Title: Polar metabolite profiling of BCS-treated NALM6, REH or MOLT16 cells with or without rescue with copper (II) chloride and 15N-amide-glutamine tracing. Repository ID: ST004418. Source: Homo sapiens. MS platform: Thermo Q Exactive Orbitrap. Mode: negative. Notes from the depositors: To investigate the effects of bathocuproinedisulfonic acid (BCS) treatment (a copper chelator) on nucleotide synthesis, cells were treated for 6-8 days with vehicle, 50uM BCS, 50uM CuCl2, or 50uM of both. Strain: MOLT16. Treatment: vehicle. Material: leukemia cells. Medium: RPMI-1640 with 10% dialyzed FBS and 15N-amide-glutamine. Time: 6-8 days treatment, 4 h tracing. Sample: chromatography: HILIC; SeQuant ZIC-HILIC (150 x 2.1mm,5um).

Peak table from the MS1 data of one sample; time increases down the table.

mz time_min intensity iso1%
114.970 3.74 1.6e6 -
156.967 3.74 1.2e6 -
155.964 3.74 6.0e5 -
322.980 3.74 4.7e5 -
182.997 3.74 4.3e5 -
108.004 3.74 3.5e5 -
202.988 3.74 3.0e5 -
257.935 3.74 2.9e5 -
170.959 3.76 2.2e6 -
291.957 3.76 1.7e6 -
167.990 3.76 1.3e6 -
520.965 3.76 1.2e6 -
618.955 3.76 1.2e6 -
136.996 3.76 1.0e6 -
426.961 3.76 8.9e5 -
168.014 3.76 7.3e5 -
139.965 3.76 6.4e5 -
426.705 3.76 4.8e5 -
586.993 3.76 3.1e5 -
293.953 3.76 2.6e5 -
394.886 3.76 2.2e5 -
396.181 3.76 2.1e5 -
122.009 3.79 1.3e6 -
212.966 3.79 1.2e6 -
277.990 3.79 1.1e6 -
226.019 3.79 8.0e5 -
230.996 3.79 5.7e5 -
384.944 3.79 5.5e5 -
153.008 3.81 1.2e6 -
175.983 3.81 6.4e5 -
139.031 3.81 6.3e5 -
106.997 3.83 2.1e6 -
309.994 3.83 6.7e5 -
255.063 3.83 6.6e5 -
307.130 3.83 6.5e5 -
380.986 3.83 6.3e5 -
288.975 3.83 4.7e5 -
259.967 3.83 3.8e5 -
244.008 3.83 2.8e5 -
257.956 3.85 4.9e5 -
394.916 3.85 4.8e5 -
367.007 3.86 1.2e6 -
395.008 3.86 9.4e5 -
259.963 3.86 6.3e5 -
258.014 3.86 6.2e5 -
383.951 3.86 5.4e5 -
246.985 3.86 5.2e5 -
293.176 3.86 3.6e5 -
258.096 3.88 2.4e6 -
183.001 3.88 1.5e6 -
108.005 3.88 7.9e5 -
274.001 3.88 6.0e5 -
141.987 3.88 5.7e5 -
257.944 3.88 4.4e5 -
230.947 3.91 1.6e6 -
138.993 3.91 1.5e6 -
192.031 3.91 9.2e5 -
173.027 3.91 8.1e5 -
286.972 3.91 5.3e5 -
259.867 3.91 5.0e5 -
394.923 3.93 1.2e6 -
87.996 3.93 1.5e6 -
153.989 3.93 1.4e6 -
395.180 3.93 1.2e6 -
261.959 3.93 1.1e6 -
260.002 3.93 5.1e5 -
824.909 3.95 1.7e6 -
152.985 3.95 1.2e6 -
185.962 3.95 1.2e6 -
138.943 3.95 1.0e6 -
243.991 3.95 6.8e5 -
395.757 3.95 6.2e5 -
246.970 3.95 5.7e5 -
154.995 3.98 1.3e6 -
206.991 3.98 1.3e6 -
257.877 3.98 1.3e6 -
126.988 3.98 1.2e6 -
178.989 3.98 9.4e5 -
259.872 3.98 7.2e5 -
257.956 4.00 2.0e6 -
202.015 4.00 9.5e5 -
217.983 4.00 8.9e5 -
127.973 4.00 8.7e5 -
302.015 4.00 8.1e5 -
259.964 4.00 8.1e5 -
153.990 4.03 2.1e6 -
176.985 4.03 1.2e6 -
147.016 4.03 9.8e5 -
416.948 4.03 9.4e5 -
263.972 4.03 7.3e5 -
258.963 4.03 6.2e5 -
395.179 4.05 1.9e6 -
218.991 4.05 1.5e6 -
229.975 4.05 1.4e6 -
139.031 4.05 1.3e6 -
257.940 4.05 1.2e6 -
258.020 4.05 9.1e5 -
260.097 4.05 8.9e5 -
260.090 4.05 8.5e5 -
274.001 4.05 6.5e5 -
